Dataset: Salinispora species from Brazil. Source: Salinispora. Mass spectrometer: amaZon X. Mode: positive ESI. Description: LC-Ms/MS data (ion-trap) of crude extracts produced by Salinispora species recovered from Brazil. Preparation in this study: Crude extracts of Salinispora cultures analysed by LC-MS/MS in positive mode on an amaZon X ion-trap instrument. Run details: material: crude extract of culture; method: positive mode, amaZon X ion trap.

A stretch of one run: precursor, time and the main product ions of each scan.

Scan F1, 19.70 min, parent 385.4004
211.1173:1 255.0673:61 256.0927:5 265.1002:8 265.9970:2 267.1147:3 269.9837:3 270.2491:2 283.1216:19 284.1171:1 298.2109:2 301.0712:8 301.2046:2 302.1482:3 308.0858:3 309.2108:1 311.0708:100 312.0668:9 337.1130:3 338.1167:1 354.0414:8 367.1166:76 367.3413:3 368.1326:8

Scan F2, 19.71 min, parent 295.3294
222.1169:4 223.0544:3 239.1658:20 240.0229:3 250.0219:2 251.1794:7 267.1310:100 268.1584:7 277.0545:2 278.1400:5

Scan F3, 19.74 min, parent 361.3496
214.0856:49 224.8987:22 237.1454:7 245.1167:51 258.9895:11 278.1770:8 287.1793:100 288.2111:27 303.1171:73 306.2110:24 309.0231:61 314.0226:18 315.0532:27 317.2697:94 324.9911:16 330.1174:27 342.2730:48 343.1086:65 344.0117:83

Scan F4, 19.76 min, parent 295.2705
221.9919:9 223.0537:2 239.0232:2 241.1170:2 247.2107:3 249.1482:2 250.2108:4 267.1365:100 268.0829:2 281.0847:3 285.2406:2

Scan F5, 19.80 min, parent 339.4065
221.1045:11 226.8358:2 236.1160:2 239.1086:6 250.0842:1 251.1696:41 262.0860:2 265.1533:14 266.0221:2 279.1140:1 280.2414:2 281.2106:4 283.1522:100 295.1647:21 303.3196:7 307.0547:4 321.3235:5

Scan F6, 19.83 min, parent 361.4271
219.0546:63 243.2099:44 261.0832:18 305.0544:100

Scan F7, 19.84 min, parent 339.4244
221.0547:11 226.0230:11 233.1737:23 251.1045:51 265.0859:7 266.0237:3 277.1476:5 283.1817:100 289.0545:18 295.2418:66 296.1483:12 304.1172:10 312.1163:3 322.0872:7 325.0844:2

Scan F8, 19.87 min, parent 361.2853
217.0545:27 227.9288:25 273.0240:18 283.0802:4 287.0793:7 302.9915:15 305.1318:100 306.1042:73 317.1479:34 324.3045:79 344.1794:47

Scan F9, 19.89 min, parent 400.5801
201.1459:4 211.1168:33 213.0757:18 227.2320:16 237.1483:15 240.1476:15 250.0547:10 253.1172:21 255.1432:100 256.1165:14 270.0785:17 278.1175:17 278.9292:7 287.9574:6 304.0549:11 337.1758:8 339.1802:21 341.2726:13 343.1484:4 351.0860:28 364.0858:47 364.4243:1 365.2462:14 366.3019:2 368.2723:7 369.1415:2 369.6797:84 372.0539:8 381.2422:25 381.9920:16 382.3362:6 383.1169:13

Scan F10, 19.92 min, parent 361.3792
200.0857:9 215.9923:9 218.1469:4 233.0853:10 259.1477:36 259.2943:4 266.0232:4 276.1100:1 287.2107:19 305.1183:100 306.0849:7 317.0244:11 319.0916:7 344.0463:15

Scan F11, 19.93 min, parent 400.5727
206.0230:21 209.9609:16 213.0232:30 226.0844:16 234.0229:51 245.9922:9 250.0232:30 252.9606:53 255.1323:100 257.1485:42 267.8989:13 273.1795:38 275.1165:16 287.0854:17 299.1483:23 300.1791:7 308.1168:21 313.2357:2 317.1804:32 342.0851:11 350.0234:14 358.1799:12 365.1425:2 366.2420:24 372.1475:10 382.0220:7 382.2755:20 383.1493:30 383.9928:25 384.3985:27

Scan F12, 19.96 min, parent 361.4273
214.8669:8 242.9920:34 244.9913:5 259.0543:5 269.1173:15 270.0540:12 285.9921:23 290.0536:9 302.0547:15 305.1759:100 305.2823:20 306.0857:25 317.9606:7 319.1470:3 341.1143:4 343.2569:44 344.0540:10

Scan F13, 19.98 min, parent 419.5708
201.9618:2 211.0211:5 221.0857:1 222.0540:1 231.0233:1 247.1174:1 251.0853:1 267.1001:4 272.0723:3 283.0263:4 289.0832:71 290.0745:10 292.0227:1 293.2352:2 299.0146:8 299.1335:1 300.0546:3 302.0231:1 317.0352:16 318.0592:3 324.1168:2 334.1799:1 341.1699:1 345.0414:80 346.0770:11 348.0545:2 371.1422:8 372.2344:2 382.0862:2 383.2585:7 401.1216:100 401.3520:3 402.1438:18 402.2843:1 403.1476:1 408.4614:1

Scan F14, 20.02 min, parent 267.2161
202.9606:47 222.0851:23 249.0602:100 249.1991:28 250.0857:65 252.8859:3

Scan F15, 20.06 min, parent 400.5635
201.1029:16 202.0232:16 213.1573:35 220.1486:20 226.9709:30 239.1191:17 241.1166:19 243.0891:16 246.9610:39 255.1534:100 256.0919:28 259.1196:23 267.1082:29 273.1408:20 280.0231:16 285.2076:28 288.0857:18 295.9608:19 297.0733:19 305.1945:31 313.2774:29 317.1921:18 327.1732:43 335.9612:20 353.2314:31 357.1333:23 361.2422:28 365.1658:23 370.3984:20 373.1173:29 381.1846:76 381.3758:45 382.1638:65 382.4174:39 383.1736:58 383.2904:18

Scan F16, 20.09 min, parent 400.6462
201.1734:17 211.0233:6 212.1479:7 213.0548:4 214.0220:4 218.1979:6 221.9608:5 228.0854:6 231.1473:4 233.0114:13 247.0542:6 248.9608:4 253.1172:5 255.2300:35 265.0234:7 277.3409:4 286.9922:4 295.0233:4 305.0229:4 306.0887:11 313.1106:12 317.0860:5 337.9633:5 340.1000:14 341.3669:4 342.1041:12 354.1409:12 354.9284:4 359.1510:9 365.1257:11 369.0786:9 373.1481:7 382.2234:22 383.2735:100 384.2728:6 386.1792:7

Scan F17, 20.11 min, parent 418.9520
204.9921:8 211.0593:7 213.9920:6 227.0856:5 243.1169:8 251.9609:4 256.1482:6 272.0375:10 276.1169:6 279.2105:7 289.0793:100 290.0774:16 299.0515:5 301.1492:5 303.9297:7 306.1064:8 310.2108:7 317.0264:29 317.9876:8 334.1193:7 345.0477:99 346.0789:16 350.9925:5 356.0302:6 362.1499:12 371.0223:20 371.1961:8 372.0087:8 383.1871:15 390.0544:7 390.2810:6 400.1605:32 400.4156:8 401.1551:86 401.2847:12 402.1722:13

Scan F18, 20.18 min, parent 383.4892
204.9905:5 221.0377:40 221.2665:9 227.1101:27 231.9607:6 233.0852:12 243.0851:5 246.1170:5 251.2107:14 263.2110:16 265.1390:26 267.0540:8 272.0227:6 273.1796:32 277.1794:11 283.0542:13 290.1170:6 295.1908:25 297.1793:10 302.0858:8 303.3348:29 305.0860:14 308.1791:9 309.1335:32 310.1474:32 324.0769:14 325.1154:4 327.1880:24 336.9297:10 339.2276:95 346.1790:10 351.2102:6 354.0547:6 355.1171:15 365.1698:85 366.1207:100

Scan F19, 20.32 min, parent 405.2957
216.0233:23 229.0699:19 249.0860:25 251.0068:78 251.2258:31 252.0859:21 262.0234:37 272.2106:57 275.1446:23 288.9300:46 289.2161:27 290.0851:35 294.0862:19 295.0101:87 304.9628:17 317.1966:29 321.1134:40 326.0861:37 332.0294:20 348.0524:34 355.0862:55 358.9812:57 362.0854:31 362.8981:69 367.1044:26 368.1169:69 368.3730:60 369.3976:40 370.1479:26 373.2210:17 374.0858:25 375.0549:48 382.0548:32 387.1248:100 387.2903:40 388.2510:28

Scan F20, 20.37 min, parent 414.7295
204.1153:75 205.1270:14 206.0853:1 224.9920:2 236.9294:1 237.1837:1 240.1168:2 253.1913:19 254.1137:2 258.1172:1 259.1522:6 271.1724:8 272.1670:4 282.1913:1 284.2014:1 324.0231:3 326.2238:5 327.2534:3 340.3452:2 341.3152:2 354.1676:2 355.2654:3 356.0748:3 361.2423:1 368.2347:6 369.0637:2 369.2970:1 380.3361:1 382.2919:65 383.3593:17 384.2109:1 387.0541:2 396.3185:100 397.3109:24

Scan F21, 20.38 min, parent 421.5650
204.9918:1 235.0107:16 249.0070:7 250.0457:2 264.9609:1 293.1486:2 315.1484:1 335.2429:1 347.1172:1 361.2782:1 362.0969:1 371.1170:3 376.0860:2 379.1803:1 380.3677:1 383.2999:2 385.1736:2 389.0853:2 394.1485:1 397.4609:2 403.1652:100 403.4005:2 404.1504:13 405.0277:1 412.6797:3

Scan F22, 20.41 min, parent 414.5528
204.1218:86 205.1341:7 205.2486:1 224.0233:2 225.1792:4 226.1167:2 241.1483:3 253.0032:5 253.2179:8 254.2175:4 259.2289:5 271.1083:4 272.2274:8 291.1477:2 326.2457:6 340.2421:1 341.1931:2 356.3050:3 368.2353:7 382.2754:78 383.2772:33 396.3085:100 396.4753:9 396.6818:2 397.2769:25

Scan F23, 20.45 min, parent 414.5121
204.1336:100 205.1495:13 235.0857:3 239.0674:2 251.0856:2 253.1982:10 256.0859:2 270.3045:3 272.2109:2 309.1166:2 326.2733:2 327.1443:3 327.2957:1 336.1482:4 348.1482:5 368.2641:3 369.1166:2 378.1485:1 378.3734:2 382.2897:74 383.3099:16 396.3371:96 397.3012:21 397.8392:1 398.3046:1

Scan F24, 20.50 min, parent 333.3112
240.9579:2 261.0492:100 261.4040:8

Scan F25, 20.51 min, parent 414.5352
201.0844:2 204.1306:100 205.1045:9 210.9298:2 231.1793:2 251.1789:2 253.0790:7 253.2841:3 254.1486:3 259.2108:2 265.9456:3 269.0551:1 271.0977:5 272.2062:16 273.3047:7 282.0160:1 309.2413:1 324.1167:1 326.1488:7 329.0538:1 341.3281:3 348.1169:7 352.3363:3 354.2425:4 355.0856:2 358.0230:1 368.2971:2 382.2871:41 383.2427:19 396.2909:70 396.4813:4 397.2570:19 406.2421:7

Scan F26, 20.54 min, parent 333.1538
200.9756:12 219.1734:1 235.8979:12 243.0539:4 245.0215:2 261.0397:100 261.9378:15 288.0857:14 314.0234:11 315.0552:13

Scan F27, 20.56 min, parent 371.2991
202.9871:19 203.9912:1 220.9915:2 221.9916:2 252.9297:4 256.0782:2 270.9956:100 271.9922:11 290.0548:3 291.2110:1 294.0855:3 312.1134:2 313.0254:3 334.2732:4 343.0546:3 353.2201:7 354.2736:3

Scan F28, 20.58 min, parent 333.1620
214.1778:2 229.9922:9 245.0227:5 247.1170:10 260.9306:100 261.1319:6 261.9604:11 273.0848:10 284.8983:3 290.0547:9 297.0198:3 315.0544:12

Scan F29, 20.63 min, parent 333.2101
231.0546:15 246.9593:7 261.0110:100 261.2279:6 261.8664:12 271.1177:9 278.2420:20 315.1475:7

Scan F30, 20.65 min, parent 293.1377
203.0203:100 204.0228:6 210.0545:10 217.9604:11 221.0833:24 230.9913:6 240.0237:19 246.0858:9 250.1456:11 251.0834:3 261.0862:7 274.1216:13 275.1393:51 283.1172:10

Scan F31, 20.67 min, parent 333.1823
200.9609:6 202.9918:16 242.8660:5 245.0856:13 246.0858:9 248.1470:1 261.0102:100 262.0660:11 272.9888:10 277.0859:15 286.9927:5 297.1451:28 302.1866:6 305.2111:5 313.9945:8 315.0991:22 316.0546:8

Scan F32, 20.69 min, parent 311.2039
218.2104:14 222.1475:6 224.0017:60 235.2104:6 250.9918:8 252.1795:5 254.1786:9 254.9286:9 270.0683:100 279.1475:8 291.1151:2 292.2335:40 293.0491:83 294.0204:9 297.1166:8 302.7108:16

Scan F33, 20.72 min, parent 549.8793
333.2278:2 350.0896:1 384.2421:1 405.1797:1 407.0202:1 414.2919:2 477.3551:4 478.3755:2 485.4269:1 486.3854:1 495.3271:9 496.4405:4 513.3826:100 513.6667:2 514.3244:24 514.5445:3 531.3488:61 531.5098:3 532.3757:13

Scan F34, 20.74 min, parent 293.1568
202.9917:57 220.8980:50 232.0857:95 236.8344:40 247.1482:51 264.1146:13 266.0230:100 273.9300:84 275.1423:35 282.8982:44

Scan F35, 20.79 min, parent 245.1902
217.0543:100 226.1145:54 227.1149:58

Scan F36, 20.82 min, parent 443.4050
201.0719:4 209.0347:11 218.0543:4 239.1246:4 243.0858:4 252.9503:7 256.9847:79 257.9520:12 259.1793:4 270.9922:89 272.0117:4 275.0737:25 276.0712:10 287.2446:4 289.1075:52 290.1335:5 292.1268:5 293.1131:6 307.0895:4 312.1136:4 317.2106:3 319.0294:6 328.1608:5 358.0248:4 367.1669:4 368.1407:5 384.0429:6 385.0823:12 396.3983:5 397.1324:4 398.3102:6 408.2295:7 412.2150:6 425.1738:100 426.1660:17 433.7725:7

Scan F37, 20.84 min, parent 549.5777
327.0867:1 341.2733:1 363.4304:1 383.9921:2 397.9721:1 413.3044:1 419.0231:1 454.3364:3 471.4012:2 477.4090:4 489.2424:2 490.2110:2 495.3808:11 496.4002:3 513.3343:100 513.5909:2 514.3203:27 531.3834:44 531.5403:4 532.3550:19

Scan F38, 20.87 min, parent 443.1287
209.0826:6 213.1170:5 230.0158:7 231.0699:6 232.9921:5 256.9995:57 258.0245:9 261.0233:7 271.0096:100 272.0655:7 275.0541:42 284.0858:4 289.0677:33 292.0568:9 297.1501:6 307.0277:5 323.2104:4 326.2109:4 337.1505:4 355.2090:5 359.1797:4 364.1104:7 368.2210:7 371.8057:4 384.2015:9 393.3050:4 397.1497:4 398.3215:5 406.1939:6 407.2119:13 410.0883:5 411.1512:8 424.2312:10 425.1833:69 426.1670:18 427.2421:6

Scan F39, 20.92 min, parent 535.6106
227.0634:2 259.0857:1 319.2321:3 328.2896:1 337.1850:1 338.1874:1 373.2562:1 421.2453:1 463.3519:1 473.3769:1 481.3626:100 481.5737:7 482.3909:43 492.1171:1 499.3829:36 499.5776:2 500.4064:18 517.4160:36 518.1143:1 518.3737:7

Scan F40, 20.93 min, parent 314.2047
200.1483:76 254.1489:64 269.0456:78 269.9615:53 277.2106:64 290.3054:25 296.1934:83 297.0070:100 298.0228:14 310.0652:50
